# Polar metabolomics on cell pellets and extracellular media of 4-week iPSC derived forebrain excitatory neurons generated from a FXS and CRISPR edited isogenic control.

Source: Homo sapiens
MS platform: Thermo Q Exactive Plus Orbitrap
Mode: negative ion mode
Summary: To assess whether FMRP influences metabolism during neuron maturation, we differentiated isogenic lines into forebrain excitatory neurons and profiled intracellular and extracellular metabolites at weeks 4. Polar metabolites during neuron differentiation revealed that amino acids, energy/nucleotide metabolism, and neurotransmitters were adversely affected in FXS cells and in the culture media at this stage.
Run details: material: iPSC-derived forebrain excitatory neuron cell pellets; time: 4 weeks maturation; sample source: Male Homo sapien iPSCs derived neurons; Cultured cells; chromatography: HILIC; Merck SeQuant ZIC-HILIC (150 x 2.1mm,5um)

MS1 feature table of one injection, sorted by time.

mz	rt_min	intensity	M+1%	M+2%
243.100	0.18	1.6e5	-	-
223.074	0.18	1.2e5	-	-
174.078	0.21	2.1e5	-	-
106.048	0.21	1.0e5	-	-
84.019	0.23	1.2e5	-	-
108.019	0.25	6.6e5	-	-
76.003	0.25	3.5e5	-	-
135.030	0.25	3.4e5	-	-
94.003	0.25	3.3e5	-	-
135.067	0.25	2.8e5	-	-
117.020	0.25	2.7e5	-	-
225.089	0.25	2.7e5	16	-
120.019	0.25	2.7e5	-	-
98.035	0.25	2.5e5	-	-
228.089	0.25	2.2e5	-	-
147.030	0.25	2.1e5	-	-
97.003	0.25	1.9e5	-	-
76.987	0.25	1.8e5	-	-
155.035	0.25	1.8e5	-	-
104.024	0.25	1.8e5	-	-
79.029	0.25	1.8e5	-	-
115.014	0.25	1.7e5	-	-
237.089	0.25	1.7e5	-	-
176.057	0.25	1.6e5	-	-
100.998	0.25	1.6e5	-	-
148.062	0.25	1.6e5	-	-
137.046	0.25	1.5e5	-	-
143.035	0.25	1.3e5	-	-
118.004	0.25	1.3e5	-	-
229.084	0.25	1.2e5	-	-
132.039	0.25	1.2e5	-	-
224.094	0.25	1.2e5	-	-
187.073	0.25	1.1e5	-	-
119.035	0.25	1.1e5	-	-
106.044	0.25	1.1e5	-	-
123.066	0.25	1.1e5	-	-
201.089	0.25	1.0e5	-	-
170.046	0.25	1.0e5	-	-
144.019	0.25	9.9e4	-	-
109.003	0.25	9.8e4	-	-
